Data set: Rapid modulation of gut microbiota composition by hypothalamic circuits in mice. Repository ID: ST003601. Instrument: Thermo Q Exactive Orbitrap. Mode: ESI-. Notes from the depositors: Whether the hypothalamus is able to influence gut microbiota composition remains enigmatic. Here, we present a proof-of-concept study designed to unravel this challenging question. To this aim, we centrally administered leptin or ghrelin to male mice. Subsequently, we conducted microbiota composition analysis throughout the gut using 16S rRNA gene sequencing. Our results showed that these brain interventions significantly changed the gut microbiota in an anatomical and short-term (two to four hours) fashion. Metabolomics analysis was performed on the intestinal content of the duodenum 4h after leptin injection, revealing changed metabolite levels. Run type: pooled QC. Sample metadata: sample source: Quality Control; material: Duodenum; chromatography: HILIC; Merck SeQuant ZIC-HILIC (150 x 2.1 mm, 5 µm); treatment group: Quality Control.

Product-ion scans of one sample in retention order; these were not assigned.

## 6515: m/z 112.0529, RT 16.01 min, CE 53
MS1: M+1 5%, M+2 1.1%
52.6196|0.02;54.9846|0.02;56.1912|0.01;59.8560|0.02;83.2653|0.02;
112.0531|1.00

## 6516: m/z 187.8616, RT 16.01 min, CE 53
61.9884|1.00;77.0907|0.26;78.9023|0.24;135.9431|0.34;141.8692|0.68;
159.8804|0.60;173.0812|0.32

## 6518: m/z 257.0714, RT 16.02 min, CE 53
91.9918|1.00;179.1598|0.86;234.0908|0.80;247.2246|0.74

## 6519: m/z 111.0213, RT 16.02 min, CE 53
51.7240|0.23;52.1757|0.22;53.7239|0.22;72.8216|0.32;78.9594|1.00;
83.3483|0.26;86.7239|0.28;91.9906|0.37;111.0213|0.83

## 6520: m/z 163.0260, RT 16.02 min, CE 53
53.9315|0.31;87.0541|0.51;91.9914|0.50;100.0580|1.00;112.1477|0.41

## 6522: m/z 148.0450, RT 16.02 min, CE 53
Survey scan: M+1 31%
64.9981|0.86;91.9926|1.00;110.9872|0.90;126.0294|0.95

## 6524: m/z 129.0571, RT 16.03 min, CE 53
56.7340|0.23;65.8656|0.26;71.5255|0.21;84.9436|1.00;89.8207|0.22;
91.7782|0.22;91.9918|0.33;117.0721|0.25;127.2364|0.23

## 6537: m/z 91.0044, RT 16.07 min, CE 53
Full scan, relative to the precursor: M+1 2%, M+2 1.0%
53.6646|0.92;55.8077|0.75;79.3972|1.00

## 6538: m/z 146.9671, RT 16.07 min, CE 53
56.5386|0.02;61.9883|1.00;73.6611|0.02;75.0465|0.02;82.1308|0.03;
91.9912|0.03

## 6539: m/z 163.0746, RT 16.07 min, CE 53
55.9932|0.05;71.0458|0.12;72.0344|0.37;75.0133|0.07;86.0462|0.19;
87.0541|0.14;100.0578|1.00;118.0817|0.12;145.0513|0.26;163.0748|0.89

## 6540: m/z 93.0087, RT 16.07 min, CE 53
59.2965|0.80;60.0709|0.77;65.0148|1.00

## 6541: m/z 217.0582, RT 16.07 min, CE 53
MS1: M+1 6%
61.9883|1.00

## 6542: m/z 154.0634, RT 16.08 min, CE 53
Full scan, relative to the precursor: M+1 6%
67.9539|0.23;68.0337|0.28;81.0419|0.34;91.9904|0.53;93.0468|0.47;
94.0500|1.00;100.1162|0.25;138.0401|0.43

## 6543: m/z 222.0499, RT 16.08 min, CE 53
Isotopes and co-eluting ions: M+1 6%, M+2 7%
80.0387|0.35;81.0464|0.49;91.9933|0.75;93.0467|0.92;154.0634|1.00;
196.8594|0.33

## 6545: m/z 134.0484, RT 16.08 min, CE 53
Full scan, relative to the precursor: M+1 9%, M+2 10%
63.9216|0.20;78.0164|0.17;107.0376|0.56;134.0488|1.00

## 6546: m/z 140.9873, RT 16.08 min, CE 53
83.7136|0.90;91.9915|1.00

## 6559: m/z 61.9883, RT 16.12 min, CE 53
61.9883|1.00

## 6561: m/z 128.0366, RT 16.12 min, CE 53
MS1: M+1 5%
56.9713|0.04;87.0968|0.05;91.9681|0.06;91.9895|0.12;128.0368|1.00

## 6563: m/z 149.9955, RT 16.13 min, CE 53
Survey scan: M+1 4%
53.6360|0.32;59.7152|0.33;62.2636|0.32;63.6504|0.27;64.1836|0.30;
67.0242|0.29;69.7687|0.29;77.8487|0.30;91.9908|1.00;95.6235|0.36

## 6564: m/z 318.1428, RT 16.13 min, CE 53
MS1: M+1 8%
75.9613|0.22;86.0460|0.26;91.9898|0.42;93.0468|0.89;100.0577|1.00;
154.0633|0.72;163.0751|0.44

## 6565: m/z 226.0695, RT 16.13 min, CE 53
61.9883|1.00;68.0936|0.03;91.9911|0.05;133.8865|0.03

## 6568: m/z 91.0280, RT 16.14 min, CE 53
51.6412|0.85;52.4655|0.79;53.6635|0.91;56.7927|0.84;70.3264|1.00

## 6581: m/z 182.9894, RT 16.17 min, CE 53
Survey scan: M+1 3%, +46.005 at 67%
68.9958|1.00;112.9870|0.23

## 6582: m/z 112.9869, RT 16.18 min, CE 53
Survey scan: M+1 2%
68.9958|1.00;91.9916|0.02;112.9870|0.03

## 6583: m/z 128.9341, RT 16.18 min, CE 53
50.0858|0.19;54.9364|0.20;58.3459|0.19;61.4910|0.20;84.9437|1.00;
85.7817|0.20;86.7309|0.21;91.9903|0.33

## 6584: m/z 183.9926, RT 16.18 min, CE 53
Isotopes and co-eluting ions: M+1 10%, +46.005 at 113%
63.9976|0.09;68.9958|1.00;69.9993|0.42;74.0626|0.11;108.8894|0.12;
113.9902|0.17;159.1791|0.12

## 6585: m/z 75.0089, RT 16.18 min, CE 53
58.1679|0.09;75.0090|1.00

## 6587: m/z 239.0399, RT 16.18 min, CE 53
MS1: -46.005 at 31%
61.9882|1.00;75.9936|0.18;91.9907|0.30;93.0466|0.39;102.8902|0.21;
154.0640|0.33;165.0199|0.18;199.8926|0.21;212.7748|0.21

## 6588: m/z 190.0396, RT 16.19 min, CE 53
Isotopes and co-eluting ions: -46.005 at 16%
91.9889|0.67;91.9943|0.63;93.0464|0.60;154.0637|1.00

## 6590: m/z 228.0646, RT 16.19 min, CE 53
78.9595|1.00;81.0150|0.22;91.9903|0.56;100.9812|0.24;127.9092|0.27

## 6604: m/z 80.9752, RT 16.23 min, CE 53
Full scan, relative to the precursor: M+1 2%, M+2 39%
55.6749|0.93;57.3545|0.81;67.1317|1.00;72.2745|0.92;74.2717|0.89

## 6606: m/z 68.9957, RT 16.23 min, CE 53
51.4593|0.88;60.9186|1.00

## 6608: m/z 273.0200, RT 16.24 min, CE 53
54.0296|0.14;68.9957|1.00;84.9171|0.14;91.9884|0.19;112.9869|0.19;
125.8811|0.18;130.0317|0.15;132.8983|0.16

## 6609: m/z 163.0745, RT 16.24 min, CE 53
50.5174|0.64;66.5330|0.75;84.7791|0.79;93.4219|0.76;106.8065|0.88;
118.3405|0.77;122.4071|1.00

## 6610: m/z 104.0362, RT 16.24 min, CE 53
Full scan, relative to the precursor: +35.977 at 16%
53.1980|0.28;57.4507|0.25;60.5818|0.25;65.6008|0.23;71.0375|0.30;
72.0093|0.49;74.0250|1.00;80.6490|0.25;90.5732|0.27;91.3709|0.24

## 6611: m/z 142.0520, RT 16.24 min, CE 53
54.7288|0.77;58.2399|0.62;58.6970|0.76;63.3098|0.85;66.4167|0.69;
78.8650|0.81;88.0664|0.78;91.9909|1.00

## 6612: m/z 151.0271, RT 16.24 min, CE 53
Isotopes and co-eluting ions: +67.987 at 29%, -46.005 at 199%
62.8946|0.50;71.0143|0.56;84.0487|0.59;151.0278|1.00

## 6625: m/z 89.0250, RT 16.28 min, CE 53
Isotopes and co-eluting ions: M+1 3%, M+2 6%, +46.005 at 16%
57.1394|0.01;64.8516|0.01;71.0140|0.03;75.9415|0.02;81.1182|0.02;
89.0252|1.00

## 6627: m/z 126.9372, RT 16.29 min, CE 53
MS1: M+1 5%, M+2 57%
51.1882|0.07;82.9466|1.00;95.3095|0.08;102.9449|0.08

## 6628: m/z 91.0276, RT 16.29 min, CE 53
53.8575|0.94;54.3174|1.00

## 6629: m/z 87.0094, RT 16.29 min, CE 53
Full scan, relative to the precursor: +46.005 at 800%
54.3148|0.63;60.9054|0.64;70.2488|0.61;83.9736|0.69;87.0092|1.00

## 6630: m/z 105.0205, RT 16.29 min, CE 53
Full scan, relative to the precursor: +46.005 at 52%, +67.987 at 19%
50.7674|0.10;50.8601|0.09;52.1254|0.09;54.4636|0.09;59.0138|1.00;
59.3340|0.12;61.5288|0.10;91.9908|0.13

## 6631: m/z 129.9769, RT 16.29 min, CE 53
58.9126|0.08;61.9883|1.00;88.0413|0.10;91.9914|0.10;98.0249|0.08

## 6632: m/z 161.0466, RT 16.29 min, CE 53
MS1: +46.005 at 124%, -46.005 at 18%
71.3188|0.78;73.9739|0.86;78.4786|0.78;117.0190|0.86;135.4670|1.00;
146.5738|0.89

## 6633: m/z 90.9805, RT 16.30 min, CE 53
57.9446|0.78;61.9251|0.83;77.3946|0.79;79.7853|0.84;86.1094|0.92;
87.7120|1.00;88.5142|0.77

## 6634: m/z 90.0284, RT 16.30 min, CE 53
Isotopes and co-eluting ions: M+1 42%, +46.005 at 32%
53.3010|0.45;75.0188|0.44;76.1572|0.47;85.6620|0.52;90.0286|1.00

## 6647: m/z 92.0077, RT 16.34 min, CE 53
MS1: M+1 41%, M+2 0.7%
53.0008|0.75;56.9341|0.62;59.0722|0.63;60.9212|0.78;65.8858|0.70;
65.9857|1.00;66.0668|0.71;66.8860|0.78;90.1053|0.85;90.1122|0.84

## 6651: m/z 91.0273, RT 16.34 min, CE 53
63.1575|0.76;66.6706|0.79;70.4716|0.86;71.3120|0.83;75.4875|0.93;
75.6526|0.92;81.8003|0.85;88.2832|1.00

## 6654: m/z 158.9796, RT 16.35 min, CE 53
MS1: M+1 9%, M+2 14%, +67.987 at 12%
91.9892|0.78;91.9945|0.58;102.9900|1.00;130.9845|0.76

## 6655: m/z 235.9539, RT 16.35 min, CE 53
51.0205|0.08;56.0514|0.08;61.9884|1.00;91.9920|0.39;158.0818|0.10;
167.0298|0.10

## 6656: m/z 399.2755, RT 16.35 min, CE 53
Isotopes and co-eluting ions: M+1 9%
57.8045|0.26;67.6067|0.24;91.9920|1.00;98.4544|0.26;104.2620|0.29;
122.3485|0.24;128.5188|0.28;137.4248|0.27;187.9211|0.30;241.1947|0.32

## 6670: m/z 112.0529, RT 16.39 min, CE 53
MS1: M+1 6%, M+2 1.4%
50.8512|0.01;82.3240|0.02;103.4940|0.02;112.0531|1.00

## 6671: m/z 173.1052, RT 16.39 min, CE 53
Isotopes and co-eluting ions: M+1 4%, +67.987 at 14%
58.0531|0.04;76.9701|0.06;88.8738|0.06;91.9916|0.06;131.0839|1.00;
154.9490|0.16;155.9662|0.06;173.1047|0.10

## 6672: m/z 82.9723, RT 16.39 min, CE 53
67.7870|0.91;79.1156|1.00

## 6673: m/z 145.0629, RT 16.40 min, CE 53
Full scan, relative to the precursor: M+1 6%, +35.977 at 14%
64.2304|0.73;71.4644|0.82;105.2037|1.00;140.8921|0.83

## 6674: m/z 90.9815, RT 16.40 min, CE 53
52.4082|0.92;57.6632|0.89;58.4270|0.95;67.1415|1.00

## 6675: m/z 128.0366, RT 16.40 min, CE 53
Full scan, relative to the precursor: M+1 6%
54.0556|0.15;55.0249|0.18;84.9435|1.00;91.9921|0.24;97.0180|0.23;
102.0635|0.22

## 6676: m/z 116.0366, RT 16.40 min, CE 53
65.4703|1.00

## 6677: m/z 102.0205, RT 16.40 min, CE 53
55.5094|0.59;58.2594|0.51;91.9914|1.00

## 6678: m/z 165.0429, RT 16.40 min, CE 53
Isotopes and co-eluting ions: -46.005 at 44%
56.9631|0.64;66.0581|0.74;78.9599|1.00;114.9156|0.87;140.9860|0.81
